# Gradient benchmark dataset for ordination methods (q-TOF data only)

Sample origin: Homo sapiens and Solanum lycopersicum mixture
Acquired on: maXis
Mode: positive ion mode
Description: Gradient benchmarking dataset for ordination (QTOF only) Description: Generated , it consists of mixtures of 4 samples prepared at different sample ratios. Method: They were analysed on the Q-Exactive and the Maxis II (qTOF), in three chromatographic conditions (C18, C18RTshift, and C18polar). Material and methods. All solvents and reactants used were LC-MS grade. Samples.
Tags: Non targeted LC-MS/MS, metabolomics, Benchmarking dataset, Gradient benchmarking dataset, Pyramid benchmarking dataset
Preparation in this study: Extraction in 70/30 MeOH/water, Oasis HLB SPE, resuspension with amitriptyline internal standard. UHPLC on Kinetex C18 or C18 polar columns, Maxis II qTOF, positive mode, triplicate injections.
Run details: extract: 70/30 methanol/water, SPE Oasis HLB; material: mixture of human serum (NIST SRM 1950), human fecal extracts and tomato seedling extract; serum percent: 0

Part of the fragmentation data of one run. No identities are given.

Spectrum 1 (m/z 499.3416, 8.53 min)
- 95.087 4
- 98.987 4
- 131.088 6
- 155.006 4
- 163.149 4
- 166.098 6
- 173.024 5
- 179.074 5
- 187.120 4
- 209.114 5
- 253.108 4
- 277.181 5
- 296.204 4
- 324.819 5
- 327.295 55
- 328.291 10
- 335.261 28
- 337.269 8
- 338.283 7
- 397.310 4
- 427.287 4
- 433.261 5
- 463.316 4
- 471.380 5
- 481.334 7
- 496.367 4
- 497.330 14
- 497.369 29
- 499.344 100

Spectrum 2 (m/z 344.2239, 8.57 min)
- 77.036 2
- 112.075 11
- 117.071 3
- 135.045 100
- 136.051 10
- 145.067 3
- 222.187 4
- 344.225 12

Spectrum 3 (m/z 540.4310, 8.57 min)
- 81.075 2
- 85.067 2
- 102.093 22
- 123.116 8
- 124.119 3
- 128.110 3
- 145.089 3
- 161.089 2
- 205.127 2
- 241.095 3
- 283.265 39
- 284.270 8
- 296.211 2
- 299.271 2
- 300.295 7
- 340.323 100
- 341.295 3
- 341.329 24
- 342.330 6
- 366.342 10
- 367.337 3
- 424.187 2
- 433.265 2
- 525.308 3
- 540.435 15

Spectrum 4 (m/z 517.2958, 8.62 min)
- 89.062 9
- 107.052 7
- 107.084 15
- 133.102 7
- 145.105 6
- 163.987 6
- 176.992 100
- 177.998 7
- 189.165 9
- 195.004 64
- 208.092 6
- 233.069 6
- 247.168 6
- 248.218 6
- 251.033 72
- 252.036 6
- 292.102 6
- 303.197 6
- 382.155 6
- 407.210 6
- 425.251 12
- 443.252 19
- 451.249 9
- 479.322 5
- 495.252 7
- 499.342 6
- 500.347 6
- 515.271 7
- 515.364 11
- 517.292 64

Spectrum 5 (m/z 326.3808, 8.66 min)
- 184.206 5
- 186.223 42
- 187.227 5
- 326.381 100

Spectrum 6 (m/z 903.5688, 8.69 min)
- 165.093 1
- 211.095 1
- 221.074 1
- 248.211 1
- 427.064 1
- 477.301 1
- 485.364 1
- 487.380 1
- 585.138 1
- 900.640 1
- 903.572 100

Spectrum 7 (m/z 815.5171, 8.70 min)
- 99.039 1
- 115.045 1
- 133.085 1
- 134.098 1
- 184.079 1
- 247.219 1
- 249.148 1
- 251.034 1
- 299.132 1
- 309.196 1
- 353.202 1
- 357.162 1
- 377.198 1
- 383.172 1
- 418.169 1
- 422.339 1
- 436.231 1
- 459.230 2
- 477.232 2
- 491.335 1
- 517.298 3
- 523.284 1
- 533.261 1
- 732.445 1
- 815.519 100

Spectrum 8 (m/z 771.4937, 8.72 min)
- 155.071 2
- 165.088 2
- 184.078 1
- 199.097 1
- 245.190 1
- 295.121 1
- 333.128 1
- 353.161 1
- 353.276 1
- 423.305 1
- 473.253 1
- 474.197 1
- 477.287 1
- 487.383 1
- 590.427 2
- 771.493 100

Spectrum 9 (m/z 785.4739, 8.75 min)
- 123.081 1
- 184.074 15
- 185.075 1
- 298.052 1
- 319.224 1
- 320.245 1
- 337.209 1
- 339.139 1
- 350.183 1
- 351.145 1
- 353.197 1
- 453.303 1
- 485.237 1
- 487.385 1
- 490.334 2
- 491.337 1
- 513.359 1
- 727.466 2
- 728.487 1
- 785.472 100

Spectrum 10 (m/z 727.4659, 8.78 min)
- 86.088 1
- 95.058 1
- 105.114 1
- 156.075 1
- 184.074 2
- 207.172 1
- 257.228 1
- 387.212 1
- 401.339 1
- 641.339 1
- 642.352 1
- 727.466 100

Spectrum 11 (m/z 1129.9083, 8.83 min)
- 149.133 2
- 163.149 2
- 169.123 2
- 177.164 2
- 195.139 3
- 209.155 3
- 223.171 3
- 245.227 3
- 249.186 3
- 263.202 3
- 323.275 5
- 341.286 14
- 342.291 3
- 359.297 100
- 360.300 24
- 361.303 3

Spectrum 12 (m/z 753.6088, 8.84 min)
- 95.087 2
- 109.102 2
- 121.102 3
- 135.117 7
- 149.134 11
- 151.113 3
- 163.149 9
- 167.108 2
- 169.123 2
- 177.165 7
- 181.124 5
- 189.165 3
- 191.180 4
- 195.139 12
- 203.181 4
- 205.160 3
- 205.196 3
- 209.155 7
- 217.196 3
- 219.176 2
- 223.170 5
- 231.212 3
- 235.171 4
- 237.186 3
- 245.228 4
- 249.187 9
- 263.202 8
- 277.218 3
- 303.234 2
- 323.275 12
- 324.278 3
- 341.286 16
- 342.289 5
- 359.296 100
- 360.300 27
- 361.303 3

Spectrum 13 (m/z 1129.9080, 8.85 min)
- 149.133 3
- 163.149 2
- 169.124 2
- 177.165 2
- 195.139 3
- 209.155 3
- 223.171 3
- 245.228 3
- 249.186 3
- 263.202 3
- 323.275 5
- 341.286 14
- 342.290 3
- 359.297 100
- 360.300 25
- 361.303 3

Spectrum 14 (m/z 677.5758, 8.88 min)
- 107.087 3
- 109.102 4
- 111.081 4
- 111.118 5
- 121.102 6
- 123.117 4
- 125.097 7
- 129.091 4
- 135.118 11
- 139.113 13
- 143.106 6
- 149.133 16
- 151.147 3
- 153.128 12
- 157.123 5
- 163.149 15
- 167.144 13
- 171.139 7
- 177.164 13
- 181.160 12
- 185.154 8
- 191.181 9
- 195.176 13
- 199.170 11
- 205.195 5
- 209.191 11
- 213.186 10
- 223.207 5
- 227.202 8
- 241.218 4
- 247.243 67
- 248.246 12
- 265.254 100
- 266.257 20
- 283.265 83
- 284.268 17

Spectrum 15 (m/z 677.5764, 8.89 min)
- 95.087 4
- 97.102 4
- 109.102 5
- 111.081 4
- 111.117 5
- 121.102 6
- 123.118 4
- 125.097 8
- 129.092 4
- 135.118 13
- 139.112 12
- 143.108 6
- 149.133 17
- 153.129 14
- 157.123 8
- 163.150 15
- 167.144 14
- 171.139 9
- 177.165 12
- 181.160 13
- 185.155 9
- 191.181 11
- 195.176 13
- 199.170 10
- 205.196 5
- 209.191 10
- 213.186 11
- 223.208 4
- 227.202 8
- 241.217 4
- 247.243 68
- 248.247 12
- 265.254 100
- 266.258 20
- 283.264 83
- 284.268 15

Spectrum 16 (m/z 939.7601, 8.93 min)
- 339.223 16
- 340.225 3
- 357.233 46
- 358.238 8
- 375.244 11
- 639.491 100
- 640.495 37
- 641.497 8

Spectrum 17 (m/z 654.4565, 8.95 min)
- 174.992 5
- 185.013 5
- 189.006 12
- 199.026 6
- 203.023 7
- 215.058 6
- 242.061 5
- 252.081 5
- 255.072 5
- 256.076 7
- 259.065 8
- 266.099 6
- 269.085 8
- 270.093 8
- 271.087 13
- 283.102 13
- 284.071 4
- 284.108 6
- 289.095 5
- 299.118 11
- 334.162 12
- 335.169 9
- 336.177 100
- 337.183 71
- 338.187 11
- 339.184 18
- 350.154 5
- 353.176 6
- 354.190 24
- 355.195 80
- 356.199 13
- 357.195 11
- 368.166 9
- 373.191 7
- 541.322 4
- 595.386 4

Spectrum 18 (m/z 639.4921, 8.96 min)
- 321.211 12
- 322.215 2
- 323.256 7
- 339.222 91
- 339.286 3
- 340.227 17
- 357.233 100
- 358.238 18
- 375.244 21
- 376.245 4
- 380.252 3
- 639.489 11

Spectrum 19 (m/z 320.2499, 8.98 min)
- 95.087 65
- 107.086 100
- 109.101 58
- 149.132 52
- 171.033 46
- 189.049 41
- 211.103 49
- 213.066 49
- 243.078 43
- 247.241 42
- 259.122 45

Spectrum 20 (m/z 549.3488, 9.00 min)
- 180.103 15
- 229.170 5
- 255.151 7
- 257.166 100
- 258.169 20
- 422.248 12
- 423.254 6
- 547.354 3

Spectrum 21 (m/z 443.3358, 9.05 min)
- 85.069 7
- 95.085 11
- 109.103 22
- 115.035 9
- 119.087 8
- 121.103 9
- 131.093 10
- 133.102 15
- 147.119 8
- 149.097 23
- 149.138 9
- 155.014 9
- 161.137 10
- 165.094 43
- 169.099 9
- 172.130 7
- 173.095 14
- 177.133 9
- 177.168 8
- 179.071 8
- 187.006 8
- 191.136 7
- 201.162 8
- 203.174 9
- 205.022 8
- 209.084 10
- 231.182 8
- 255.208 8
- 267.180 16
- 268.179 13
- 273.082 9
- 281.198 8
- 295.207 14
- 339.217 16
- 340.230 8
- 443.336 100

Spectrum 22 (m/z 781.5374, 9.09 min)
- 135.119 3
- 146.988 5
- 173.141 3
- 184.078 16
- 191.023 3
- 227.182 4
- 288.024 4
- 301.095 4
- 310.183 4
- 353.200 3
- 416.297 5
- 416.323 5
- 447.197 3
- 471.354 3
- 492.334 3
- 520.319 4
- 764.455 3
- 779.410 7
- 779.479 3
- 779.586 5
- 781.535 100

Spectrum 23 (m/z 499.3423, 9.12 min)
- 95.088 1
- 105.070 1
- 121.101 1
- 124.041 1
- 151.115 1
- 155.010 1
- 160.080 2
- 165.089 4
- 166.093 2
- 173.135 1
- 181.088 1
- 184.073 1
- 187.075 4
- 195.099 1
- 203.178 1
- 227.105 1
- 317.246 6
- 333.225 1
- 334.209 1
- 335.205 2
- 335.257 41
- 336.259 8
- 337.256 2
- 351.227 1
- 395.300 1
- 433.261 1
- 451.278 1
- 452.284 1
- 469.288 1
- 480.323 7
- 481.330 27
- 482.337 8
- 483.327 4
- 497.317 3
- 497.357 4
- 499.342 100

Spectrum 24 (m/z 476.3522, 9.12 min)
- 137.096 4
- 164.084 9
- 165.092 100
- 166.095 11
- 203.108 3
- 205.123 8
- 440.331 13
- 441.335 4
- 458.340 12
- 459.347 3

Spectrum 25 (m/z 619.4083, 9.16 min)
- 125.992 3
- 204.976 2
- 245.935 2
- 269.940 3
- 287.950 3
- 289.944 5
- 290.927 4
- 291.941 4
- 311.948 4
- 329.961 4
- 331.956 10
- 333.949 3
- 349.966 2
- 351.962 7
- 352.950 4
- 353.955 4
- 373.966 3
- 391.979 3
- 393.971 22
- 395.966 3
- 411.982 3
- 413.979 14
- 415.973 16
- 455.991 18
- 457.986 6
- 475.995 23
- 477.991 38
- 478.978 2
- 494.008 3
- 496.001 2
- 540.008 100
- 541.013 6
- 558.020 33
- 559.024 3
- 561.399 6
- 619.406 87

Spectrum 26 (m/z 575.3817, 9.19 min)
- 95.086 1
- 96.049 1
- 110.107 1
- 123.079 1
- 155.087 1
- 165.092 1
- 181.123 1
- 261.146 1
- 302.033 1
- 327.182 1
- 339.269 1
- 353.229 2
- 357.263 1
- 433.169 1
- 434.284 1
- 449.281 1
- 469.209 1
- 517.375 11
- 518.381 3
- 519.379 1
- 541.267 1
- 573.376 1
- 573.444 1
- 575.379 100

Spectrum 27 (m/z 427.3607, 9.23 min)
- 95.087 2
- 107.086 3
- 109.102 4
- 119.086 4
- 121.101 6
- 133.099 2
- 135.115 3
- 137.097 9
- 137.135 2
- 145.103 2
- 149.097 5
- 151.074 3
- 159.116 3
- 161.132 4
- 163.073 3
- 165.092 100
- 166.096 11
- 175.145 2
- 177.092 3
- 177.167 6
- 179.106 4
- 187.150 2
- 189.090 3
- 189.160 4
- 191.108 3
- 201.162 3
- 203.110 2
- 203.180 5
- 205.123 20
- 215.182 2
- 409.347 2

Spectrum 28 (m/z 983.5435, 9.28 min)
- 120.084 3
- 124.037 3
- 139.076 3
- 155.073 6
- 184.070 3
- 366.172 3
- 407.202 4
- 456.320 3
- 457.321 6
- 458.318 3
- 499.340 4
- 507.342 3
- 523.336 3
- 532.371 3
- 546.221 3
- 547.271 4
- 548.292 3
- 551.370 3
- 552.259 4
- 564.209 3
- 685.379 3
- 983.542 100

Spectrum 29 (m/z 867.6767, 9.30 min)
- 137.059 6
- 177.091 3
- 207.099 3
- 255.211 14
- 256.217 3
- 273.222 44
- 274.226 9
- 357.276 6
- 397.303 3
- 415.321 45
- 416.322 15
- 417.335 35
- 418.343 6
- 433.332 100
- 434.335 31
- 435.339 6
- 437.194 4

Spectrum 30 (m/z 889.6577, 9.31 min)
- 455.314 41
- 456.320 24
- 457.329 100
- 458.335 20
- 459.327 3
- 889.646 3

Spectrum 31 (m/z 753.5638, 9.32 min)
- 321.241 100
- 322.243 16
- 323.240 3
- 455.313 15
- 456.316 7
- 457.331 47
- 458.302 3
- 458.334 7
- 605.403 3

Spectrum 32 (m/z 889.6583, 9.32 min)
- 455.316 87
- 456.320 35
- 457.330 100
- 458.333 26
- 459.336 4

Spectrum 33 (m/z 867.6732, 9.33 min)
- 137.059 2
- 149.136 2
- 201.159 3
- 255.213 18
- 256.213 4
- 273.219 46
- 274.229 4
- 279.242 2
- 311.155 3
- 321.246 2
- 335.249 2
- 342.088 3
- 357.274 5
- 358.240 2
- 398.310 2
- 399.334 3
- 405.237 2
- 415.321 41
- 416.328 16
- 417.339 12
- 418.355 3
- 431.271 2
- 433.224 3
- 433.332 100
- 434.333 27
- 435.259 2
- 435.335 7
- 437.206 5
- 438.191 3
- 487.338 2
- 499.375 3
- 547.330 2

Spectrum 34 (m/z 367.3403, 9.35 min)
- 105.069 6
- 121.110 5
- 135.044 7
- 135.118 10
- 147.119 7
- 149.139 4
- 163.151 7
- 173.135 11
- 177.162 6
- 187.145 10
- 189.167 9
- 201.162 6
- 217.199 5
- 229.201 6
- 282.309 10
- 296.332 100
- 297.334 26
- 298.333 7

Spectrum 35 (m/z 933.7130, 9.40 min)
- 337.206 8
- 355.216 26
- 356.220 5
- 373.227 7
- 635.457 100
- 636.461 37
- 637.463 8

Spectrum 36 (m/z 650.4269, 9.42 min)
- 189.006 4
- 203.022 3
- 215.059 11
- 271.084 11
- 273.078 8
- 284.092 4
- 285.082 4
- 289.094 7
- 295.101 7
- 296.145 4
- 297.099 3
- 299.115 5
- 309.115 5
- 313.111 4
- 332.145 7
- 334.160 11
- 348.146 3
- 350.155 23
- 351.161 9
- 352.173 9
- 353.177 22
- 354.181 4
- 355.180 8
- 369.191 7
- 370.192 17
- 371.188 100
- 372.192 19
- 373.188 32
- 384.159 8
- 388.194 4
- 391.200 5
- 394.205 3
- 494.270 5
- 565.324 4
- 647.430 4
- 650.424 6

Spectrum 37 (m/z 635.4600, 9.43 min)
- 184.073 4
- 321.240 4
- 337.168 3
- 337.207 27
- 338.210 5
- 355.216 100
- 356.219 21
- 357.220 2
- 373.227 23
- 374.231 8
- 378.233 4
- 635.456 13

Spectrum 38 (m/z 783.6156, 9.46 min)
- 184.074 7
- 321.249 4
- 321.274 7
- 483.348 5
- 484.352 50
- 485.361 100
- 486.364 33
- 487.372 6

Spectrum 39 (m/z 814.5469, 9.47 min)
- 122.035 4
- 180.108 5
- 184.074 28
- 244.059 4
- 277.074 5
- 321.268 5
- 355.229 5
- 387.133 4
- 404.140 7
- 404.169 10
- 405.168 5
- 419.151 6
- 443.209 4
- 485.366 7
- 496.286 8
- 497.273 5
- 498.281 100
- 499.162 4
- 499.283 16
- 499.343 5
- 500.274 9
- 514.287 8
- 514.366 5
- 515.264 6
- 515.320 5
- 515.378 7
- 516.188 4
- 516.288 27
- 517.288 14
- 517.361 9
- 518.282 5
- 530.273 6
- 548.290 5
- 549.276 5
- 797.554 4
- 814.552 6

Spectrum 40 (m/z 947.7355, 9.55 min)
- 321.278 4
- 483.344 4
- 484.352 79
- 485.358 100
- 486.364 24
- 487.365 4
